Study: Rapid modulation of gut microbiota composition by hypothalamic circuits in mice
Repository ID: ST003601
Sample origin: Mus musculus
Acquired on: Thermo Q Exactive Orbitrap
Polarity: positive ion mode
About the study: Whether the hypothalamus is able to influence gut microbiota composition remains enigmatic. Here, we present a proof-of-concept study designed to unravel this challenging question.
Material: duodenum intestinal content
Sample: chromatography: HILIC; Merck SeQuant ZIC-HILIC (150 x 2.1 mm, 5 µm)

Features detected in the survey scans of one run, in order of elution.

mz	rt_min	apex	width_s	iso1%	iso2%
141.0039	2.13	1.2e5	13	-	-
342.2018	2.13	1.0e5	20	-	-
628.4049	2.13	9.8e4	13	-	-
167.0736	2.13	8.0e4	16	-	-
441.2704	2.13	7.6e4	26	-	-
182.1176	2.13	7.4e4	13	-	-
224.1280	2.13	6.3e4	33	-	-
832.6871	2.13	5.6e4	23	-	-
83.0504	2.13	5.3e4	36	-	-
139.1117	2.19	1.4e6	13	9	-
408.2928	2.19	1.2e6	13	-	-
402.1690	2.19	4.5e5	10	-	-
385.2442	2.19	3.8e5	17	23	-
389.1848	2.19	3.8e5	13	-	-
884.5425	2.19	2.9e5	13	54	-
651.3926	2.19	1.7e5	20	-	-
447.2600	2.19	1.4e5	13	-	-
229.1545	2.19	1.1e5	13	-	-
520.3332	2.19	8.5e4	20	-	-
552.3755	2.19	7.6e4	13	-	-
508.3267	2.19	7.2e4	13	-	-
188.0917	2.19	6.6e4	30	-	-
121.1012	2.19	6.3e4	39	-	-
95.0634	2.19	4.9e4	36	-	-
169.0971	2.19	4.8e4	111	-	-
257.1494	2.19	4.4e4	33	-	-
734.5771	2.24	1.7e6	13	45	-
526.3233	2.24	7.7e5	13	-	-
332.1811	2.24	5.4e5	17	14	-
597.3062	2.24	2.7e5	17	32	-
291.1659	2.24	1.7e5	13	-	-
529.3303	2.24	1.7e5	13	-	-
246.0970	2.24	1.5e5	13	-	-
534.3461	2.24	1.1e5	23	-	-
148.0968	2.24	9.8e4	17	-	-
548.3240	2.24	9.1e4	13	-	-
321.1472	2.24	7.3e4	43	-	-
106.0518	2.24	7.1e4	26	-	-
96.0574	2.24	6.0e4	69	-	-
144.9821	2.30	1.6e6	17	-	-
456.2812	2.30	8.7e5	13	24	-
74.0965	2.30	8.1e5	177	-	-
141.1022	2.30	6.7e5	17	-	-
413.2755	2.30	6.4e5	17	20	-
286.1758	2.30	5.5e5	13	-	-
127.1117	2.30	2.2e5	13	-	-
226.1185	2.30	2.0e5	17	-	-
329.1525	2.30	1.3e5	13	-	-
364.1865	2.30	1.2e5	20	-	-
158.0964	2.30	6.5e4	105	-	-
156.1382	2.30	5.3e4	30	-	-
314.1704	2.30	5.2e4	26	-	-
217.1182	2.35	5.9e5	13	-	-
272.1602	2.35	5.2e5	20	14	-
496.3121	2.35	4.6e5	13	29	-
435.1906	2.35	3.8e5	13	-	-
340.2302	2.35	2.8e5	13	-	-
261.1441	2.35	1.9e5	13	-	-
277.0850	2.35	1.8e5	33	-	-
171.1128	2.35	9.3e4	20	-	-
357.2128	2.41	1.1e6	13	16	-
650.3893	2.41	5.2e5	13	-	-
836.5429	2.41	4.6e5	17	50	-
258.1445	2.41	4.2e5	13	-	-
629.3320	2.41	2.9e5	13	-	-
484.2763	2.41	2.8e5	13	-	-
482.3293	2.41	2.1e5	23	-	-
838.5568	2.41	2.0e5	17	38	19
142.1226	2.41	2.0e5	20	-	-
427.2547	2.41	1.9e5	16	-	-
431.2318	2.41	1.7e5	13	-	-
392.1912	2.41	1.7e5	13	-	-
544.2796	2.41	1.3e5	23	-	-
176.0917	2.41	1.2e5	13	-	-
235.0745	2.41	9.9e4	26	-	-
366.1755	2.41	8.5e4	17	-	-
429.2344	2.41	8.5e4	33	-	-
394.1966	2.41	8.3e4	13	-	-
448.2538	2.41	6.0e4	20	-	-
298.1395	2.41	4.1e4	16	-	-
228.1341	2.41	4.0e4	13	-	-
457.2656	2.41	3.9e4	20	-	-
530.2638	2.41	3.6e4	36	-	-
144.9821	2.46	1.7e6	23	-	-
399.2597	2.46	8.5e5	16	19	-
359.1919	2.46	7.0e5	13	-	-
486.2919	2.46	4.1e5	13	-	-
544.3126	2.46	2.8e5	20	33	-
161.0920	2.46	2.4e5	16	-	-
376.2184	2.46	2.2e5	10	-	-
540.3382	2.46	2.2e5	13	-	-
480.2772	2.46	2.2e5	30	32	-
304.1321	2.46	2.1e5	10	-	-
210.1487	2.46	1.3e5	20	-	-
388.1530	2.46	1.0e5	13	-	-
374.1915	2.46	8.3e4	13	-	-
559.3772	2.46	6.9e4	16	-	-
463.2216	2.46	5.7e4	16	-	-
95.0635	2.46	5.2e4	43	-	-
450.2690	2.46	5.0e4	16	-	-
383.2284	2.46	4.8e4	16	-	-
443.2125	2.46	4.8e4	20	-	-
496.2203	2.46	4.7e4	20	-	-
242.1385	2.46	4.3e4	13	-	-
564.3583	2.46	4.0e4	30	-	-
123.0854	2.52	7.3e5	13	-	-
256.1288	2.52	5.5e5	13	-	-
434.2376	2.52	2.5e5	13	-	-
185.0919	2.52	2.0e5	16	-	-
223.1691	2.52	1.5e5	20	-	-
232.1290	2.52	1.1e5	16	-	-
589.3008	2.52	8.3e4	20	-	-
557.3613	2.52	7.9e4	16	-	-
327.1658	2.52	7.5e4	26	-	-
133.0760	2.52	6.0e4	59	-	-
642.4204	2.52	4.5e4	16	-	-
206.1024	2.52	4.4e4	26	-	-
432.2567	2.52	3.7e4	13	-	-
147.0764	2.57	4.4e5	13	-	-
524.3438	2.57	4.3e5	13	-	-
129.0658	2.57	2.4e5	16	-	-
573.3566	2.57	1.2e5	20	-	-
626.3887	2.57	4.3e4	23	-	-
556.3298	2.57	4.1e4	13	-	-
529.2938	2.63	9.9e5	17	31	-
276.1010	2.63	8.7e5	10	-	-
189.0869	2.63	7.7e5	10	-	-
118.0684	2.63	7.3e5	16	-	-
512.3075	2.63	6.4e5	13	-	-
321.1112	2.63	6.3e5	13	-	-
320.1601	2.63	4.2e5	10	-	-
371.2284	2.63	3.3e5	30	-	-
505.2325	2.63	2.8e5	20	-	-
385.2441	2.63	2.6e5	13	-	-
420.2448	2.63	2.5e5	10	-	-
292.1210	2.63	2.5e5	13	-	-
788.5430	2.63	2.3e5	17	45	-
226.1436	2.63	2.2e5	13	-	-
666.3842	2.63	2.0e5	16	-	-
173.0849	2.63	2.0e5	13	-	-
114.0550	2.63	1.7e5	16	-	-
318.1655	2.63	1.6e5	20	-	-
790.5575	2.63	1.6e5	13	-	-
202.1073	2.63	1.4e5	30	-	-
303.1547	2.63	1.4e5	16	-	-
375.1692	2.63	1.3e5	23	-	-
284.1601	2.63	1.2e5	20	-	-
484.3123	2.63	1.1e5	17	-	-
146.0270	2.63	1.1e5	46	-	-
344.1813	2.63	1.1e5	23	-	-
512.2680	2.63	9.5e4	17	-	-
411.2599	2.63	8.8e4	13	-	-
385.2075	2.63	7.2e4	23	-	-
337.2730	2.63	4.3e4	26	-	-
397.2418	2.63	4.2e4	17	-	-
150.0774	2.68	4.5e5	13	-	-
534.3091	2.68	2.5e5	20	37	-
162.1276	2.68	2.1e5	13	-	-
139.0501	2.68	1.5e5	16	-	-
442.2655	2.68	1.1e5	16	-	-
657.2902	2.68	1.1e5	13	-	-
494.3109	2.68	1.0e5	13	-	-
340.2589	2.68	7.8e4	13	-	-
144.1383	2.68	4.1e4	16	-	-
147.9837	2.68	3.9e4	75	-	-
162.0578	2.74	1.8e6	20	-	-
130.0498	2.74	7.7e5	10	-	-
510.3281	2.74	4.5e5	26	29	-
430.2948	2.74	2.4e5	13	21	-
448.3052	2.74	2.4e5	13	-	-
152.0541	2.74	1.9e5	13	-	-
700.3686	2.74	1.4e5	16	-	-
438.2693	2.74	1.2e5	13	-	-
132.0477	2.74	1.2e5	13	-	-
367.1526	2.74	1.1e5	13	-	-
205.0640	2.74	1.1e5	13	-	-
628.4047	2.74	6.9e4	29	-	-
151.0614	2.79	1.5e6	69	-	-
294.2060	2.79	9.2e5	16	18	-
416.2134	2.79	9.1e5	13	17	-
513.2982	2.79	4.1e5	26	29	-
498.3238	2.79	3.6e5	13	24	-
433.2403	2.79	3.1e5	13	-	-
245.0951	2.79	2.3e5	16	-	-
350.1705	2.79	1.8e5	16	-	-
388.2071	2.79	1.3e5	20	-	-
309.0747	2.79	1.2e5	13	-	-
81.0476	2.79	1.1e5	16	-	-
171.0763	2.79	1.1e5	23	-	-
529.3293	2.79	9.8e4	16	-	-
346.1967	2.79	9.4e4	20	-	-
360.1760	2.79	8.8e4	20	-	-
470.2603	2.79	8.5e4	13	-	-
292.0482	2.79	7.9e4	13	-	-
518.3132	2.79	7.2e4	16	-	-
273.1441	2.79	5.7e4	26	-	-
549.3219	2.79	4.9e4	13	-	-
335.2114	2.79	4.4e4	16	-	-
222.1488	2.79	3.6e4	46	-	-
130.1590	2.85	1.2e6	16	-	-
